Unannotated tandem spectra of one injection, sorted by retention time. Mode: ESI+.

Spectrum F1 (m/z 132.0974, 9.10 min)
86.0687 ... 10%
86.0890 ... 76%
97.0038 ... 100%
98.0014 ... 51%
100.0087 ... 11%
103.9433 ... 15%
106.0107 ... 85%
107.0059 ... 10%
109.0163 ... 12%
111.0165 ... 24%
112.0137 ... 31%
115.9558 ... 18%
116.0092 ... 14%
116.9691 ... 8%
117.9535 ... 7%
120.0199 ... 41%
121.9606 ... 8%
132.0963 ... 39%

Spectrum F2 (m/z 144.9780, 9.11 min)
121.9610 ... 100%
122.9639 ... 6%
123.9583 ... 13%
131.9563 ... 10%
144.9777 ... 16%

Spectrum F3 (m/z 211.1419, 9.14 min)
85.0311 ... 3%
86.0866 ... 11%
97.0584 ... 2%
98.0486 ... 9%
123.0780 ... 3%
127.0872 ... 3%
138.1250 ... 3%
140.1711 ... 2%
151.1134 ... 5%
151.9397 ... 4%
152.0666 ... 1%
152.1134 ... 3%
152.9486 ... 4%
155.1496 ... 3%
166.1066 ... 3%
168.0825 ... 3%
169.0743 ... 2%
170.0681 ... 3%
183.1396 ... 5%
211.1409 ... 100%

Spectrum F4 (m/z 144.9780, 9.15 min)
98.0503 ... 2%
116.9698 ... 2%
121.9607 ... 100%
122.9619 ... 4%
123.9607 ... 12%
131.9544 ... 4%
144.9781 ... 11%

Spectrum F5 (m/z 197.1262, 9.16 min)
82.9339 ... 8%
109.0952 ... 5%
121.0889 ... 6%
123.0886 ... 17%
124.1073 ... 16%
125.1182 ... 9%
137.1183 ... 9%
154.0687 ... 12%
169.1315 ... 23%
181.0663 ... 10%
185.0723 ... 9%
197.1262 ... 100%

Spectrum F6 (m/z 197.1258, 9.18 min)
95.0363 ... 4%
109.0973 ... 18%
113.0673 ... 6%
115.9583 ... 8%
122.1061 ... 5%
126.0499 ... 7%
136.1039 ... 14%
137.0685 ... 7%
154.0657 ... 14%
167.0039 ... 5%
169.1315 ... 17%
197.1272 ... 100%

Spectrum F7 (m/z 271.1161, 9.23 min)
106.0804 ... 11%
136.1017 ... 9%
148.0800 ... 7%
188.0829 ... 10%
203.0512 ... 14%
211.1553 ... 18%
225.1052 ... 12%
229.0847 ... 13%
254.2504 ... 9%
256.1555 ... 19%
269.1268 ... 8%
271.1161 ... 100%

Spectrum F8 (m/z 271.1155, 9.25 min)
153.0503 ... 12%
158.1485 ... 7%
199.0521 ... 8%
209.1199 ... 6%
230.1371 ... 8%
247.0512 ... 6%
254.2469 ... 7%
269.1510 ... 7%
271.1143 ... 100%

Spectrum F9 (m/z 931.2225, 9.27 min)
150.0374 ... 3%
223.0556 ... 4%
224.0607 ... 6%
225.0405 ... 8%
225.0601 ... 6%
226.0418 ... 7%
267.0051 ... 4%
268.0008 ... 4%
268.9946 ... 4%
284.0370 ... 6%
285.0087 ... 4%
286.0032 ... 9%
287.0083 ... 4%
288.0017 ... 3%
297.0774 ... 3%
299.0672 ... 8%
301.0636 ... 9%
302.0594 ... 8%
355.0737 ... 10%
356.0637 ... 6%
357.0703 ... 17%
358.0701 ... 4%
363.0215 ... 3%
371.0970 ... 12%
372.1044 ... 8%
373.0945 ... 22%
374.0970 ... 10%
375.0928 ... 3%
432.0803 ... 4%
446.1097 ... 3%
447.1362 ... 5%
448.1176 ... 4%
506.1064 ... 3%
928.6156 ... 3%
929.2261 ... 100%
931.2310 ... 76%

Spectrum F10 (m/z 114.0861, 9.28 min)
74.9233 ... 5%
83.0435 ... 6%
91.9536 ... 5%
96.0739 ... 11%
98.9958 ... 9%
108.0025 ... 5%
114.0855 ... 100%

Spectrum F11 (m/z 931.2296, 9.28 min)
91.0529 ... 10%
167.0514 ... 8%
169.0477 ... 8%
195.9887 ... 8%
208.9790 ... 7%
209.0094 ... 10%
225.0414 ... 17%
228.0431 ... 10%
239.0960 ... 8%
247.0058 ... 8%
283.0492 ... 8%
284.8191 ... 7%
286.0117 ... 8%
287.0051 ... 19%
288.9805 ... 6%
297.0818 ... 7%
298.0863 ... 8%
299.0724 ... 12%
300.0626 ... 17%
305.0204 ... 15%
355.0739 ... 21%
357.0645 ... 18%
361.0341 ... 13%
371.1081 ... 7%
372.0998 ... 13%
373.0963 ... 12%
374.0946 ... 6%
429.0847 ... 10%
430.0951 ... 7%
432.0784 ... 7%
448.1186 ... 8%
450.1372 ... 7%
577.4689 ... 6%
734.0923 ... 8%
929.2271 ... 100%
931.2256 ... 68%

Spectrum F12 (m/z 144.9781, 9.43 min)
103.9495 ... 4%
121.9614 ... 100%
122.9645 ... 5%
123.9584 ... 13%
131.9561 ... 6%
144.9769 ... 13%

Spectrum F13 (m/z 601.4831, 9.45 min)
164.9860 ... 14%
172.0106 ... 4%
177.1081 ... 4%
178.9582 ... 6%
180.0002 ... 4%
180.9760 ... 20%
184.9509 ... 5%
194.9922 ... 34%
196.0008 ... 8%
197.0099 ... 26%
198.9865 ... 24%
200.9807 ... 6%
210.9909 ... 6%
213.0034 ... 52%
214.0036 ... 12%
214.9840 ... 33%
215.0486 ... 4%
216.9965 ... 12%
218.9943 ... 5%
225.0196 ... 5%
228.9966 ... 34%
231.0103 ... 13%
232.0169 ... 4%
232.9981 ... 23%
247.0093 ... 21%
255.1313 ... 6%
281.0528 ... 5%
340.7859 ... 4%
342.7716 ... 5%
372.1689 ... 4%
417.2447 ... 4%
423.9511 ... 4%
519.3639 ... 8%
534.3222 ... 5%
598.4377 ... 6%
601.4847 ... 100%

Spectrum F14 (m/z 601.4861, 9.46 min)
101.0677 ... 2%
151.0075 ... 3%
164.9702 ... 2%
178.9999 ... 3%
180.9758 ... 4%
182.9953 ... 3%
194.9956 ... 6%
195.9757 ... 3%
196.9600 ... 2%
197.0099 ... 14%
197.9697 ... 3%
198.0085 ... 2%
199.0142 ... 2%
201.0021 ... 3%
210.9870 ... 3%
213.0072 ... 29%
214.9886 ... 6%
218.9915 ... 2%
228.9988 ... 20%
231.0163 ... 2%
232.9960 ... 14%
238.2142 ... 2%
243.1430 ... 3%
247.0107 ... 7%
248.8761 ... 3%
251.0576 ... 2%
255.0378 ... 2%
281.0985 ... 6%
283.0871 ... 4%
284.0968 ... 2%
301.1058 ... 3%
397.0885 ... 2%
435.2985 ... 2%
465.2667 ... 2%
554.1697 ... 3%
601.4882 ... 100%

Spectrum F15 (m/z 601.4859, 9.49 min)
96.9160 ... 6%
155.0149 ... 6%
181.9767 ... 4%
183.9595 ... 7%
194.9938 ... 18%
196.9721 ... 16%
197.0081 ... 50%
197.1442 ... 4%
198.0117 ... 11%
198.9887 ... 12%
201.0063 ... 4%
203.1821 ... 7%
210.9922 ... 8%
213.0051 ... 24%
214.0178 ... 6%
214.9833 ... 27%
215.9825 ... 6%
217.0062 ... 13%
228.9999 ... 36%
230.0052 ... 8%
232.9935 ... 6%
237.0375 ... 6%
247.0122 ... 26%
248.0167 ... 9%
248.9639 ... 8%
263.0343 ... 5%
266.9797 ... 5%
281.1075 ... 7%
283.0715 ... 5%
414.9819 ... 7%
451.2824 ... 5%
533.3962 ... 5%
552.1866 ... 5%
578.9684 ... 5%
598.8227 ... 8%
601.4858 ... 100%

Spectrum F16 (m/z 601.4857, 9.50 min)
89.0511 ... 4%
131.9869 ... 6%
150.9867 ... 5%
170.0329 ... 6%
178.9993 ... 18%
180.9758 ... 5%
182.9722 ... 5%
194.9930 ... 18%
196.9801 ... 6%
197.0075 ... 11%
198.9869 ... 22%
210.9914 ... 31%
213.0049 ... 33%
214.9863 ... 14%
215.9918 ... 6%
216.9962 ... 6%
219.0177 ... 6%
226.9490 ... 5%
228.9977 ... 36%
229.9949 ... 10%
230.9781 ... 4%
231.0000 ... 4%
231.0220 ... 4%
231.9740 ... 5%
232.9948 ... 15%
234.9866 ... 8%
247.0135 ... 20%
248.9898 ... 5%
272.9406 ... 5%
291.0520 ... 6%
437.2645 ... 5%
468.9687 ... 5%
510.9429 ... 5%
533.3712 ... 5%
587.9719 ... 5%
601.4859 ... 100%

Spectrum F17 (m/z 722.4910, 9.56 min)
251.0505 ... 5%
327.0793 ... 11%
383.1465 ... 9%
384.1393 ... 3%
439.2027 ... 18%
440.2089 ... 10%
441.2057 ... 2%
466.3170 ... 3%
495.2674 ... 50%
496.2709 ... 8%
551.3247 ... 15%
552.3286 ... 5%
607.3983 ... 14%
608.3957 ... 8%
663.4547 ... 51%
664.4609 ... 31%
665.4544 ... 4%
685.4351 ... 100%
686.4421 ... 26%
686.5012 ... 4%
703.4419 ... 2%
719.5182 ... 2%
720.4971 ... 5%

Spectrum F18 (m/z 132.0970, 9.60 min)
76.0334 ... 4%
86.0884 ... 100%
87.0927 ... 6%
97.0038 ... 38%
98.0020 ... 12%
100.0102 ... 4%
106.0111 ... 29%
107.8619 ... 4%
109.0125 ... 11%
115.9615 ... 5%
116.9689 ... 4%
117.0711 ... 4%
120.0185 ... 14%
121.9609 ... 13%
132.0960 ... 65%

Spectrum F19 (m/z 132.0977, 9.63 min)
86.0877 ... 100%
88.9924 ... 14%
92.9400 ... 16%
97.0073 ... 46%
97.9989 ... 32%
106.0068 ... 35%
107.0081 ... 41%
115.9605 ... 10%
116.9654 ... 20%
117.9535 ... 17%
118.9622 ... 16%
120.0208 ... 40%
121.9603 ... 49%
132.0988 ... 14%

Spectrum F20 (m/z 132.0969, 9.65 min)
80.9395 ... 12%
86.0895 ... 100%
87.0907 ... 13%
87.9971 ... 30%
97.0045 ... 94%
98.9423 ... 7%
106.0093 ... 31%
107.0058 ... 27%
112.0137 ... 15%
115.0142 ... 15%
120.0180 ... 12%
121.9609 ... 33%
123.9632 ... 6%
132.0990 ... 9%

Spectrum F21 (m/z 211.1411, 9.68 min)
134.1006 ... 9%
138.0938 ... 11%
170.1897 ... 8%
170.9323 ... 11%
182.0866 ... 12%
192.1012 ... 12%
194.1155 ... 13%
211.1430 ... 100%

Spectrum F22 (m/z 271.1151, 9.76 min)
117.9519 ... 8%
148.0820 ... 20%
156.0758 ... 14%
228.2271 ... 9%
269.2286 ... 9%
271.1151 ... 100%

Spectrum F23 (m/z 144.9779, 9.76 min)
121.9609 ... 100%
123.9587 ... 15%
131.9594 ... 5%
144.9777 ... 12%

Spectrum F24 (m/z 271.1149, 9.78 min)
88.0675 ... 5%
149.0703 ... 10%
158.1901 ... 7%
197.0787 ... 8%
199.1342 ... 10%
204.0553 ... 9%
225.1079 ... 9%
235.9933 ... 8%
254.2514 ... 7%
269.1676 ... 11%
271.1129 ... 100%

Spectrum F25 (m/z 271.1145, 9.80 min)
88.9921 ... 7%
101.0296 ... 6%
203.9986 ... 6%
228.0600 ... 7%
230.1263 ... 11%
254.2444 ... 5%
255.1435 ... 11%
271.1155 ... 100%

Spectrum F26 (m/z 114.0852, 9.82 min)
81.9909 ... 9%
86.0531 ... 6%
98.9987 ... 11%
109.0038 ... 9%
110.8469 ... 4%
111.0107 ... 8%
114.0865 ... 100%

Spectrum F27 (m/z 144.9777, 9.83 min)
121.9609 ... 100%
123.9602 ... 12%
131.9568 ... 5%
144.9769 ... 19%

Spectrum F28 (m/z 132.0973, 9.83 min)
78.9769 ... 5%
86.0889 ... 100%
87.0949 ... 5%
87.9979 ... 8%
88.9964 ... 6%
90.9681 ... 4%
97.0041 ... 14%
98.0001 ... 3%
106.0075 ... 39%
107.0076 ... 5%
111.0187 ... 5%
113.9572 ... 6%
115.9592 ... 10%
117.9556 ... 4%
120.0224 ... 7%
121.9627 ... 24%

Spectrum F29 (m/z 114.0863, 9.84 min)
74.9083 ... 6%
79.0425 ... 9%
83.0538 ... 11%
98.9986 ... 5%
108.0072 ... 9%
114.0836 ... 100%

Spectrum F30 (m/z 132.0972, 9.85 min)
84.9399 ... 4%
86.0895 ... 100%
87.0935 ... 3%
88.9878 ... 7%
97.0010 ... 5%
98.0027 ... 6%
106.0089 ... 10%
107.0041 ... 5%
111.0122 ... 9%
113.0135 ... 6%
116.9720 ... 6%
120.0204 ... 4%
121.9606 ... 16%
132.0983 ... 36%

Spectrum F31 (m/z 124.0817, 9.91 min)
83.0538 ... 4%
106.0682 ... 3%
108.0425 ... 1%
124.0821 ... 100%

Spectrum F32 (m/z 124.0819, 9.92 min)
82.9301 ... 1%
83.0508 ... 4%
124.0815 ... 100%

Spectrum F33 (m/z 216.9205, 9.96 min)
80.9406 ... 100%
82.9377 ... 16%
90.9696 ... 14%
129.0227 ... 7%
136.0764 ... 17%
158.0695 ... 10%
160.1084 ... 12%
188.1163 ... 14%
215.2459 ... 9%

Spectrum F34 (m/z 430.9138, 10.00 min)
86.0908 ... 2%
90.9703 ... 34%
112.0945 ... 3%
158.9604 ... 26%
185.0191 ... 2%
226.9152 ... 5%
226.9496 ... 100%
227.7851 ... 3%
227.9471 ... 9%
250.8789 ... 2%
264.9875 ... 2%
297.2676 ... 3%
428.3026 ... 2%
429.2565 ... 2%

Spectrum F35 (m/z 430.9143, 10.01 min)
90.9693 ... 54%
137.0602 ... 2%
143.0113 ... 2%
158.9601 ... 33%
162.9937 ... 2%
165.0198 ... 3%
226.9495 ... 100%
252.8752 ... 2%
268.0593 ... 2%
294.9106 ... 2%
366.1037 ... 3%
428.2966 ... 3%

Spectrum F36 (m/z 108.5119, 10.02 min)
74.9341 ... 4%
78.0137 ... 6%
78.9419 ... 8%
86.0003 ... 7%
86.9971 ... 19%
87.9994 ... 19%
88.1251 ... 4%
88.9429 ... 6%
88.9958 ... 6%
95.0070 ... 5%
96.0030 ... 51%
97.0037 ... 39%
97.9452 ... 3%
98.0008 ... 17%
99.9530 ... 4%
100.0114 ... 4%
105.0086 ... 7%
106.0087 ... 100%
107.0061 ... 17%

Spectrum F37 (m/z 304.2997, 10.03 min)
84.9516 ... 7%
91.0459 ... 49%
115.9509 ... 7%
116.9674 ... 10%
120.9744 ... 7%
123.0474 ... 8%
125.9364 ... 8%
129.0966 ... 7%
140.9826 ... 9%
155.9615 ... 9%
161.9604 ... 9%
167.8707 ... 9%
183.8611 ... 9%
192.9848 ... 9%
200.8814 ... 10%
201.8656 ... 16%
212.2290 ... 9%
212.9133 ... 9%
213.9449 ... 8%
218.8726 ... 10%
220.8776 ... 17%
228.8840 ... 14%
229.8757 ... 7%
230.8629 ... 10%
234.8675 ... 7%
236.8967 ... 7%
242.9294 ... 10%
251.9086 ... 8%
258.8915 ... 14%
258.9281 ... 7%
268.8644 ... 9%
278.8763 ... 7%
281.9071 ... 17%
286.8822 ... 7%
302.1657 ... 7%
304.3039 ... 100%

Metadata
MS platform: maXis
Run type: blank
Method: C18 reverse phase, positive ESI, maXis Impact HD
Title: HMP cultures full set
Accession: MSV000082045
